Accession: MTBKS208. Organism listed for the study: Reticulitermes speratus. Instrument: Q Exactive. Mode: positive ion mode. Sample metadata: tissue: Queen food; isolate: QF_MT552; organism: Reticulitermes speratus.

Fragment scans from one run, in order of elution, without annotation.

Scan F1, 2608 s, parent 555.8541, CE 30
strong (>30%): 77.9328 386.3320 452.0111 514.0667

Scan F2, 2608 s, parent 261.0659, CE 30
strong (>30%): 141.9588 153.9562 159.9695 177.9567
medium (5-30%): 90.9486 113.9642 118.9432 131.9748 135.9456 136.9536 157.1225 158.9746 159.9477 160.9904 162.9692 179.0005 185.9853 189.9939 202.0162 217.9884 220.0037
weak (<5%): 221.0475

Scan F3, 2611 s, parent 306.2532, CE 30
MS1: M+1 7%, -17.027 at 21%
strong (>30%): 69.0707 111.1174 112.1207
medium (5-30%): 70.0740 113.1240 200.1730
weak (<5%): 199.1696

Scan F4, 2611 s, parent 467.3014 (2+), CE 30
strong (>30%): 89.0605 91.5932 133.0865
medium (5-30%): 73.0289 76.4655 80.0555 84.7015 87.0451 95.4194 124.0811 155.2867 177.1124 402.7570 514.8826

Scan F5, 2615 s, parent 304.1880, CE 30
strong (>30%): 111.1174
medium (5-30%): 69.0707 112.1207 199.1696

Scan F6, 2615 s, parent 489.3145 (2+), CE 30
strong (>30%): 89.0604 133.0861
medium (5-30%): 80.0552 87.0445 91.5898 91.5961 99.8491 111.2799 126.9932 177.1128 309.1562 779.9482

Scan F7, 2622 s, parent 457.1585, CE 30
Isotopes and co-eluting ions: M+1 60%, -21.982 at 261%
strong (>30%): 91.5922 457.1579
medium (5-30%): 50.6840 71.6767 75.4338 78.1417 135.5805 145.6720 306.6519 347.6842

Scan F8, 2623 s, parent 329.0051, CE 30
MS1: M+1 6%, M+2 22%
strong (>30%): 98.9848
medium (5-30%): 174.9926 184.9697
weak (<5%): 159.0419 176.9897

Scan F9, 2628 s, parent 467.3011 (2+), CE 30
strong (>30%): 89.0606 133.0862
medium (5-30%): 73.0293 80.0554 87.0445 91.5938 102.0678 177.1126 262.6497 345.2667 629.3607 668.3750
weak (<5%): 67.0446 67.4489 72.7002

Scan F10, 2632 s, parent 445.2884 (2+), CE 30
strong (>30%): 89.0605 133.0863
medium (5-30%): 80.0550 85.7363 87.0448 91.0583 91.5916 102.0682 111.1173 124.0814 154.7592 155.0992 168.1085 171.7366 177.1127 199.1259 203.1283 204.1314 296.8368 359.0301 360.0295 737.6179

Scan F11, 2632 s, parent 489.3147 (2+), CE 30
strong (>30%): 89.0606 133.0864
medium (5-30%): 77.6059 77.8845 80.0555 91.5949 96.0580 98.4612 102.0681 124.0805 136.7413 155.0992 174.8608 177.1126 229.5496 289.8528 357.9064 559.1169 900.0108

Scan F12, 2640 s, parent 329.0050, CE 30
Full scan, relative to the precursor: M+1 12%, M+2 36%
strong (>30%): 98.9848
medium (5-30%): 174.9924 184.9693
weak (<5%): 159.0424 176.9899

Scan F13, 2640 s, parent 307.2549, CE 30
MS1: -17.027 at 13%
strong (>30%): 69.0708 111.1174 112.1207
medium (5-30%): 70.0742 113.1240 201.1761
weak (<5%): 71.0499 199.1700 200.1737

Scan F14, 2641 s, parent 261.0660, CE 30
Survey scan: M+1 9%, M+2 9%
strong (>30%): 141.9589 159.9695 177.9567
medium (5-30%): 90.9482 113.9644 118.9431 135.9458 136.9542 153.9563 157.1228 158.9746 159.9474 160.9897 162.9691 179.0002 185.9850 189.9937 202.0163 217.9883 220.0036
weak (<5%): 205.0161 221.0475

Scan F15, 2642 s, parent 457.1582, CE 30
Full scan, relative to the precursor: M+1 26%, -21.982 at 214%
strong (>30%): 457.1564
medium (5-30%): 92.9097 120.0161 149.0308 451.5506

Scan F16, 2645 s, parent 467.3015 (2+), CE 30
strong (>30%): 89.0606 133.0863 177.1123
medium (5-30%): 73.0291 80.0554 87.0444 90.8734 91.5921 94.6587 102.0679 155.0996 455.8115

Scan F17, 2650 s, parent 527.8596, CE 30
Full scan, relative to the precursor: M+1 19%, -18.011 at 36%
strong (>30%): 115.9659 125.0085 259.1776 422.8049 488.2790
medium (5-30%): 106.1298

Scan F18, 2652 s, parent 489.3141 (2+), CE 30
strong (>30%): 89.0604 91.5915 133.0863 177.1127 340.7994 430.7941
medium (5-30%): 87.0447 97.0649 102.0680 124.0809 149.1186 250.3646 360.8376 417.1096 438.8950 448.8059 475.3722 747.7666 916.5128

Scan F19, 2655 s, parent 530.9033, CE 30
strong (>30%): 61.1350 91.5911 136.1702 144.8902 252.5717 338.8019
medium (5-30%): 60.8848 75.1888 84.4295

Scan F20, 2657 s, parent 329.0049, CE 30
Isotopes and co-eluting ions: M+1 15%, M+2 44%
strong (>30%): 98.9848
medium (5-30%): 174.9923 176.9897
weak (<5%): 159.0421 184.9697

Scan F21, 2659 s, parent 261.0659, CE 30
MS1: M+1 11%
strong (>30%): 141.9589 159.9696 177.9567
medium (5-30%): 113.9640 118.9430 131.9751 135.9457 136.9539 153.9564 157.1231 158.9747 159.9474 160.9900 162.9694 179.0004 185.9854 189.9929 202.0158 217.9879 220.0037
weak (<5%): 90.9486 205.0162

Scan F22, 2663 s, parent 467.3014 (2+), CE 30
strong (>30%): 89.0605 133.0864
medium (5-30%): 68.0311 70.4743 73.0290 74.9938 87.0449 87.2996 91.5922 96.2794 102.0678 124.2571 177.1129 461.8951 519.6525

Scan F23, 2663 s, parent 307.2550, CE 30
strong (>30%): 69.0708 111.1175 112.1207
medium (5-30%): 70.0741 113.1241 201.1753
weak (<5%): 71.0771 199.1696 200.1731

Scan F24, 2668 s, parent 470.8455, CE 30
strong (>30%): 91.5914
medium (5-30%): 51.4383 60.6156 60.6675 64.6308 86.4817 105.2960 126.8994

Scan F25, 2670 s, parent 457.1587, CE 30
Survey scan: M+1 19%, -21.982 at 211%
strong (>30%): 457.1578
medium (5-30%): 52.0017 52.9454 109.0654 144.9533 172.9946 382.9970

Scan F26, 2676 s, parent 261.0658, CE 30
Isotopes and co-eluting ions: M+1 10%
strong (>30%): 141.9589 159.9694 177.9567
medium (5-30%): 90.9487 113.9641 118.9432 135.9458 136.9535 153.9563 157.1228 158.9748 159.9469 160.9901 162.9694 179.0005 185.9851 189.9934 202.0164 217.9881 220.0034
weak (<5%): 196.0035 221.0475

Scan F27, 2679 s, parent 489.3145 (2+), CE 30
strong (>30%): 89.0606 133.0866
medium (5-30%): 73.0289 86.5137 87.0444 87.3864 91.5903 102.0682 125.4880 164.1049 177.1132 253.9824 322.7870 380.1899 430.7957 555.5718 927.5534

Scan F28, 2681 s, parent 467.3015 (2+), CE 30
strong (>30%): 89.0605 91.5924 133.0863
medium (5-30%): 73.0291 78.1246 78.1876 84.7230 87.0445 89.1614 98.1664 102.0683 146.0933 155.0993 163.8007 177.1128 246.1687 380.0931 440.7986 783.3296 785.5656 911.2737

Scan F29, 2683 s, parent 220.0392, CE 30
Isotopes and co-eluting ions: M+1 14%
strong (>30%): 57.0708 59.0501 87.0447 89.0603 95.0866 97.0650 101.0601 113.0602 118.9432 133.1019 136.9536 153.9566 159.1161 161.1333 176.9722 177.9577 177.9716 205.1593
medium (5-30%): 86.0676

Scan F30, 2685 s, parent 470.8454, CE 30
strong (>30%): 76.0568 86.9049 90.0580 276.1497
